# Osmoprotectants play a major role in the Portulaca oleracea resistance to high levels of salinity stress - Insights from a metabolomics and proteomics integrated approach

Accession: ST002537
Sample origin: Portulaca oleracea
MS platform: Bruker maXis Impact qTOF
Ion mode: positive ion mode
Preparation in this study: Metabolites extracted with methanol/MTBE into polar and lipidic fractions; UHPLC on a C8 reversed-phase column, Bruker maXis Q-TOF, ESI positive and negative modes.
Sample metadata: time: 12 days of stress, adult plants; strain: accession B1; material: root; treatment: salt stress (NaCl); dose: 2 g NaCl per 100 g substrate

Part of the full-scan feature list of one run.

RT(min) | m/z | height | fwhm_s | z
0.07 | 494.6 | 1.9e3 | 2 | -
0.07 | 801.7 | 1.9e3 | 1 | -
0.07 | 194.1 | 1.4e3 | 2 | -
0.07 | 361.2 | 1.4e3 | 1 | -
0.08 | 537.3 | 2.8e3 | 2 | -
0.08 | 577.5 | 2.8e3 | 1 | -
0.08 | 399.3 | 2.6e3 | 1 | -
0.08 | 487.4 | 2.4e3 | 1 | -
0.08 | 829.7 | 2.4e3 | 1 | -
0.08 | 563.5 | 2.3e3 | 2 | -
0.08 | 575.4 | 2.3e3 | 2 | -
0.08 | 341.3 | 2.2e3 | 2 | -
0.08 | 815.7 | 2.2e3 | 1 | 1
0.08 | 173.1 | 2.1e3 | 2 | -
0.08 | 449.3 | 2.1e3 | 2 | -
0.08 | 385.2 | 1.9e3 | 2 | -
0.08 | 531.4 | 1.8e3 | 2 | -
0.08 | 764.2 | 1.7e3 | 1 | -
0.08 | 942.3 | 1.7e3 | 3 | -
0.08 | 181.1 | 1.5e3 | 3 | -
0.08 | 237.1 | 1.4e3 | 3 | -
0.08 | 349.2 | 1.3e3 | 1 | -
0.09 | 355.3 | 2.5e3 | 2 | -
0.09 | 305.2 | 2.5e3 | 3 | -
0.09 | 581.4 | 2.3e3 | 2 | -
0.09 | 381.3 | 2.1e3 | 1 | -
0.09 | 122.1 | 1.8e3 | 2 | -
0.09 | 241.1 | 1.8e3 | 2 | -
0.09 | 625.4 | 1.6e3 | 2 | -
0.09 | 285.2 | 1.6e3 | 2 | -
0.09 | 211.1 | 1.5e3 | 3 | -
0.09 | 930.8 | 1.4e3 | 3 | -
0.09 | 281.2 | 1.9e3 | 2 | -
0.10 | 884.5 | 2.4e3 | 3 | -
0.10 | 930.2 | 2.3e3 | 3 | -
0.10 | 424.9 | 1.7e3 | 3 | -
0.10 | 692.8 | 1.2e3 | 2 | -
0.10 | 975.5 | 2.7e3 | 3 | -
0.10 | 861.5 | 2.4e3 | 3 | -
0.10 | 907.5 | 2.2e3 | 2 | 1
